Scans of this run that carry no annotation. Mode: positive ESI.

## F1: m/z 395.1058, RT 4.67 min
VS [above 70% of base peak]: [395.105]
S [30-70%]: [393.187 377.264 255.160 155.106]
M [10-30%]: [393.290 393.236 393.158 379.256 378.275 377.237 375.225 361.245 321.329 295.215 277.210 275.949 268.095 242.134 240.160 233.077 227.107 223.092 221.142 220.105 216.022 215.011 209.113 207.101 207.046 183.101 167.094 142.944 125.099 100.039 97.025]

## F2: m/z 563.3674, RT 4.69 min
VS [above 70% of base peak]: [563.371]
S [30-70%]: [353.100]
W [below 10%]: [561.341 561.300 561.251 560.294 544.308 501.322 453.223 415.221 401.239 387.196 355.210 355.187 354.095 353.223 353.040 350.077 337.093 335.231 325.191 277.099 263.164 263.143 261.160 261.111 233.079 227.124 213.123 213.107 199.096 191.111 189.099 188.997 149.062 107.087]

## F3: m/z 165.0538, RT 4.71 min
VS [above 70% of base peak]: [165.053]
M [10-30%]: [121.029 106.042]
W [below 10%]: [162.004 85.030]

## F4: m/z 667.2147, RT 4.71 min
VS [above 70% of base peak]: [353.098 337.104]
M [10-30%]: [610.262 609.247 609.210 549.236 429.185 354.096 338.110 337.193 287.160]
W [below 10%]: [665.330 550.227 549.174 489.183 448.302 365.122 355.100 353.231 353.034 351.183 339.106 338.077 337.234 337.038 335.226 335.178 325.182 323.157 289.191 227.141 227.119 185.094 183.090 173.134 169.101]

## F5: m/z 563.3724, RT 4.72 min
VS [above 70% of base peak]: [563.372]
M [10-30%]: [353.091]
W [below 10%]: [561.332 560.314 507.275 449.217 447.274 401.213 385.291 383.216 381.184 371.075 354.091 354.049 338.099 338.068 337.108 335.172 330.257 325.219 319.188 307.139 305.878 283.141 283.028 261.148 261.108 251.162 251.123 239.124 239.062 233.055 227.120 200.090 183.128 91.050]

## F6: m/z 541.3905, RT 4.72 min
VS [above 70% of base peak]: [233.175 175.129 117.090]
S [30-70%]: [291.214 261.116 115.076]
M [10-30%]: [539.349 539.266 538.329 507.348 505.283 488.337 470.326 456.279 423.058 349.262 333.195 322.131 302.144 298.142 248.175 245.194 240.113 233.147 233.075 232.949 229.924 219.143 177.109 176.139 175.088 171.115 149.099 149.061 148.120 118.090]

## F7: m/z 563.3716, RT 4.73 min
VS [above 70% of base peak]: [563.372]
W [below 10%]: [561.331 543.284 424.951 397.231 373.192 365.147 351.146 342.097 337.108 337.085 325.198 325.109 311.193 271.150 263.129 261.156 261.112 253.116 249.141 234.065 227.119 221.986 216.143 209.153 203.065 201.123 193.093 185.154 183.092 172.134 149.047 137.091 122.107 97.091 89.062]

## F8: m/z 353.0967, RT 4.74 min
VS [above 70% of base peak]: [353.094 351.224]
S [30-70%]: [351.164 351.137 333.173 286.992 167.094 163.079 157.079 99.072]
M [10-30%]: [350.056 339.147 337.200 330.310 315.993 312.022 303.189 298.134 293.190 289.155 265.101 263.077 219.062 213.101 211.125 179.039 171.102 165.091 159.090 115.078 114.093 107.027 99.047]

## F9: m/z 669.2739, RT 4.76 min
VS [above 70% of base peak]: [669.278]
M [10-30%]: [609.251 549.240 489.221 369.167 337.109 227.142]
W [below 10%]: [667.019 611.220 610.268 610.242 609.184 550.214 549.197 535.246 490.212 489.181 433.230 429.200 429.151 419.170 387.012 365.135 358.234 271.137 269.138 249.118 247.045 187.111 181.083 169.102 145.116 135.095 133.090 121.099 79.052]

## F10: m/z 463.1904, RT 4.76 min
VS [above 70% of base peak]: [463.195]
W [below 10%]: [461.294 461.261 447.270 446.246 443.242 407.235 350.176 348.119 347.130 347.068 341.055 319.088 313.047 299.155 293.083 291.107 274.172 267.150 262.108 261.115 253.133 247.078 233.072 199.121 193.130 191.066 189.053 183.106 178.075 175.080 169.105 164.921 160.996 139.031 132.105]

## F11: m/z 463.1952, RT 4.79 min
VS [above 70% of base peak]: [463.194]
W [below 10%]: [461.231 461.181 460.240 403.142 378.194 365.148 351.100 348.125 348.098 347.108 339.106 301.175 281.111 274.168 261.145 261.104 256.092 255.157 251.130 236.162 234.077 233.079 233.044 231.169 225.109 219.140 194.079 163.077 149.057 147.080 127.117 121.066 109.103 105.033 95.086]

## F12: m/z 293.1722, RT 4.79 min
VS [above 70% of base peak]: [293.174]
S [30-70%]: [275.209 183.099]
M [10-30%]: [291.187 285.043 281.101 277.190 276.170 260.145 241.103 239.034 235.116 227.133 221.145 205.031 191.027 183.067 173.135 166.045 163.110 162.980 123.044 113.063]

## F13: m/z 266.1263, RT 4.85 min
VS [above 70% of base peak]: [248.156 247.162 219.055 163.076]
S [30-70%]: [249.186 247.044 243.022 238.073 217.004 202.003 183.047 179.108 173.049 161.052 145.090]
M [10-30%]: [249.149 248.085 238.049 237.063 225.045 189.089 173.077 172.980]

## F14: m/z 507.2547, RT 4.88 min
VS [above 70% of base peak]: [261.110]
M [10-30%]: [505.308 262.113]
W [below 10%]: [507.251 505.264 505.242 504.353 504.252 489.375 489.343 489.238 488.331 363.219 341.255 338.120 337.097 326.136 323.220 319.203 293.183 274.980 267.153 263.115 263.073 262.073 261.047 251.163 251.136 217.073 216.096 214.074 187.114 171.095 147.116 133.095 121.066]

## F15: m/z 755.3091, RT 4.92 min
VS [above 70% of base peak]: [755.306]
M [10-30%]: [696.294 695.282 635.270 253.158]
W [below 10%]: [753.431 737.384 697.280 695.171 694.973 636.256 575.243 575.184 526.252 515.219 455.199 433.206 351.140 315.184 313.177 301.232 255.059 254.170 227.134 227.094 213.111 199.106 196.113 195.112 191.096 167.084 165.069 151.056 131.043 119.090 95.052]

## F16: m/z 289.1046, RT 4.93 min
VS [above 70% of base peak]: [289.102]
W [below 10%]: [283.090 272.090 269.213 265.053 245.170 219.169 217.179 211.151 211.068 163.082]

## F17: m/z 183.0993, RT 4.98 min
VS [above 70% of base peak]: [183.095]
M [10-30%]: [172.979 159.969 155.063 82.073]
W [below 10%]: [165.099 97.030]

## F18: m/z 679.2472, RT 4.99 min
VS [above 70% of base peak]: [365.133]
S [30-70%]: [337.100]
M [10-30%]: [366.141]
W [below 10%]: [677.377 645.236 371.216 367.140 361.226 339.118 338.112 338.084 336.223 335.086 334.123 289.132 264.079 255.126 125.079 123.043]

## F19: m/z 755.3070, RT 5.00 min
VS [above 70% of base peak]: [755.304]
M [10-30%]: [695.296 695.254 635.272 253.146]
W [below 10%]: [697.297 696.271 696.229 636.273 576.210 575.224 515.228 497.323 458.203 455.192 443.207 421.222 403.200 396.161 395.188 335.170 315.114 314.184 281.057 236.159 225.118 223.129 194.125 185.125 177.086 163.010 157.099 145.095 133.086 127.048 109.106]

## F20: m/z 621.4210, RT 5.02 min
VS [above 70% of base peak]: [621.415 307.091]
S [30-70%]: [337.103]
M [10-30%]: [308.092]
W [below 10%]: [619.374 619.335 618.265 562.323 547.322 522.233 477.119 466.298 457.255 428.306 381.226 380.112 379.115 366.131 338.108 337.217 335.202 309.170 309.053 305.170 305.136 267.043 261.116 246.153 235.015 209.118 206.087 205.123 185.118 175.072 133.064 105.033]

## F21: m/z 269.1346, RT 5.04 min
VS [above 70% of base peak]: [269.132]
W [below 10%]: [267.136 267.109 235.172 234.984 234.133 211.211 203.067 199.094 198.041 181.054 179.141 151.101 138.099 91.044]

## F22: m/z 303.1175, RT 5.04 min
VS [above 70% of base peak]: [303.120]
M [10-30%]: [149.057]
W [below 10%]: [301.106 288.233 286.156 269.148 268.270 268.233 266.182 263.040 261.015 251.126 231.141 209.137 189.038 184.065 179.105 163.070 145.025 142.091 135.116 124.077 123.078 97.110]

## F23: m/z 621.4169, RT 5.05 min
VS [above 70% of base peak]: [621.416]
M [10-30%]: [619.354 307.096]
W [below 10%]: [618.402 618.210 584.354 547.388 540.005 493.280 455.208 441.315 440.330 415.219 415.193 401.127 393.964 384.123 381.138 357.182 354.936 337.108 337.074 317.074 309.205 308.094 307.154 305.273 304.266 287.079 249.065 233.078 233.041 206.086 171.096 131.079 107.088]

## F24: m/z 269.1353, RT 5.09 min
VS [above 70% of base peak]: [269.132]
M [10-30%]: [267.151 191.181 155.117]
W [below 10%]: [266.048 257.792 253.135 251.197 251.165 250.176 197.017 191.140 125.020]

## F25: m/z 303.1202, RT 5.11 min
VS [above 70% of base peak]: [105.033]
S [30-70%]: [301.211 287.132 285.012 271.086 245.136 235.086 205.130 195.104 189.095 187.074 172.117 165.094 99.081 95.068]
M [10-30%]: [145.089]

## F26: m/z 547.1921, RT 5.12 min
VS [above 70% of base peak]: [337.100]
M [10-30%]: [338.108 233.077]
W [below 10%]: [545.344 545.277 531.374 405.210 373.325 366.302 359.289 345.167 339.084 338.015 337.186 337.040 335.218 334.084 327.003 309.198 301.187 279.108 278.147 261.111 242.098 234.088 213.960 207.084 197.139 193.114 181.078 177.080 151.019 144.080 133.051 127.082 121.065]

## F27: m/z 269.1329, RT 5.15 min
VS [above 70% of base peak]: [269.129]
M [10-30%]: [267.114 253.239 235.177 199.025]
W [below 10%]: [267.155 223.206 209.173 137.092]

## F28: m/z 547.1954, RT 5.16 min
VS [above 70% of base peak]: [337.099]
M [10-30%]: [338.102 233.078]
W [below 10%]: [545.316 501.364 487.294 429.254 364.100 358.256 357.221 339.120 336.189 335.210 335.170 335.127 331.199 317.198 311.142 308.198 299.227 285.184 269.157 263.081 261.106 249.082 248.213 245.133 239.133 235.083 234.072 233.028 227.125 225.066 217.100 215.160 179.096]

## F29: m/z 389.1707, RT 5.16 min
VS [above 70% of base peak]: [389.173]
S [30-70%]: [359.139 111.065]
M [10-30%]: [387.287 387.240 387.177 382.170 365.140 360.151 359.108 342.134 341.127 333.113 277.036 259.087 244.137 233.097 221.123 213.128 211.092 207.120 184.133 182.115 178.098 178.053 172.952 154.914 149.064 149.028 136.918 123.078 105.033 93.060]
W [below 10%]: [387.333 334.094 243.158]

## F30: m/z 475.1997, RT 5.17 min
VS [above 70% of base peak]: [163.074]
S [30-70%]: [262.113 149.022]
M [10-30%]: [473.313 457.303 429.272 373.153 358.175 299.256 283.177 267.024 265.146 261.110 261.023 253.049 239.128 238.089 237.076 235.174 233.069 223.076 222.089 221.119 219.118 213.127 189.164 181.154 179.115 177.071 164.075 117.092 109.061 107.064 106.038 105.039 81.043]

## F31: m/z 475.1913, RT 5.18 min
VS [above 70% of base peak]: [163.078]
S [30-70%]: [429.280 149.029 105.033]
M [10-30%]: [473.244 472.244 459.239 457.257 415.209 389.221 381.240 316.184 295.116 279.040 267.056 264.230 263.150 262.102 261.154 261.116 239.127 238.149 234.072 221.125 205.044 193.074 193.051 164.085 163.148 161.097 149.056 137.138 135.048 119.085 93.070 89.062]

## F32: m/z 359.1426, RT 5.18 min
VS [above 70% of base peak]: [163.075]
S [30-70%]: [179.068]
M [10-30%]: [321.242 177.132 163.043 149.057 105.069]
W [below 10%]: [357.235 344.229 342.200 341.184 339.258 339.196 318.162 315.203 279.124 268.048 251.160 249.211 242.148 239.199 235.074 231.123 223.180 207.132 207.053 181.185 179.144 179.018 164.088 158.205 152.121 147.049 122.037 105.031]

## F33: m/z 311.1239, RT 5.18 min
VS [above 70% of base peak]: [292.192 291.194 195.109]
S [30-70%]: [309.243 309.198 309.174 299.195 295.228 294.218 293.211 292.236 291.163 291.052 273.181 269.137 263.173 257.057 231.119 212.149 211.181 194.119 193.121 186.161 183.098 183.028 175.149 173.084 153.091 149.017 147.116 142.948 142.922 111.075 105.071 93.072 91.053]

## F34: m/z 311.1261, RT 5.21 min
VS [above 70% of base peak]: [295.217]
S [30-70%]: [311.122 295.190 277.220]
M [10-30%]: [309.186 309.143 293.201 292.196 291.132 273.190 253.108 247.104 225.047 191.150 185.096 165.141 165.109 161.133 155.107 153.059 149.089 137.096 133.098 113.076 109.104 97.099 95.075]
W [below 10%]: [309.108 277.180 275.199 258.197 249.150 239.072 229.188 195.137 142.918]

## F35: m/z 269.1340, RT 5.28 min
VS [above 70% of base peak]: [269.133]
W [below 10%]: [267.162 253.177 252.204 251.217 250.185 250.153 244.256 243.099 234.160 234.109 232.221 211.213 193.128 170.127 154.091 121.097 115.070 81.073]

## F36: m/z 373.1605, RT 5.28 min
VS [above 70% of base peak]: [373.164]
S [30-70%]: [371.273 195.123 179.052 149.063 115.076]
M [10-30%]: [371.241 371.198 369.185 367.158 358.207 356.112 349.110 335.262 333.193 304.119 298.119 271.128 269.143 259.127 249.088 228.091 219.013 195.066 173.080 166.121 159.113 146.030 110.090 106.043 91.052]
W [below 10%]: [271.730]

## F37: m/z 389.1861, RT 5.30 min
VS [above 70% of base peak]: [387.258 231.122 197.155 135.057 109.088 105.029]
S [30-70%]: [387.177 373.265 370.299 364.148 364.116 354.239 329.134 325.278 313.167 313.090 285.101 285.078 277.224 273.160 255.196 247.060 233.055 229.105 207.146 199.077 196.972 193.005 181.076 167.036 165.054 164.077 161.035 136.915 115.076]
M [10-30%]: [255.103]

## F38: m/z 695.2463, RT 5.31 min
VS [above 70% of base peak]: [381.129]
S [30-70%]: [337.105]
M [10-30%]: [383.126 382.131]
W [below 10%]: [693.432 693.359 633.348 451.238 410.237 395.147 389.206 382.049 380.954 379.191 373.164 369.199 366.140 365.130 353.143 351.220 341.187 338.107 337.180 337.049 336.221 335.221 319.307 309.205 309.064 290.143 263.201 244.102 195.068 163.046 151.044 123.042]

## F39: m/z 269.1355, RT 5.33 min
VS [above 70% of base peak]: [269.132]
S [30-70%]: [267.151]
M [10-30%]: [267.190 253.227 251.168 250.151 243.083 210.197 143.096 116.062]
W [below 10%]: [223.167]

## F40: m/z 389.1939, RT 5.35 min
VS [above 70% of base peak]: [389.189]
W [below 10%]: [387.258 387.186 381.162 361.872 353.211 352.278 349.160 344.204 343.130 324.835 305.072 299.149 291.268 287.096 285.168 285.101 277.050 233.082 207.065 201.144 193.085 192.011 179.073 167.038 165.066 165.049 164.113 163.082 161.098 117.073]

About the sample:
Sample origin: Homo sapiens
Mass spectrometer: maXis
Treatment: decomposition of donor body outdoors
Method: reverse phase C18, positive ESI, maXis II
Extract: 80% methanol
Clinical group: deceased
Material: skin swab
Project: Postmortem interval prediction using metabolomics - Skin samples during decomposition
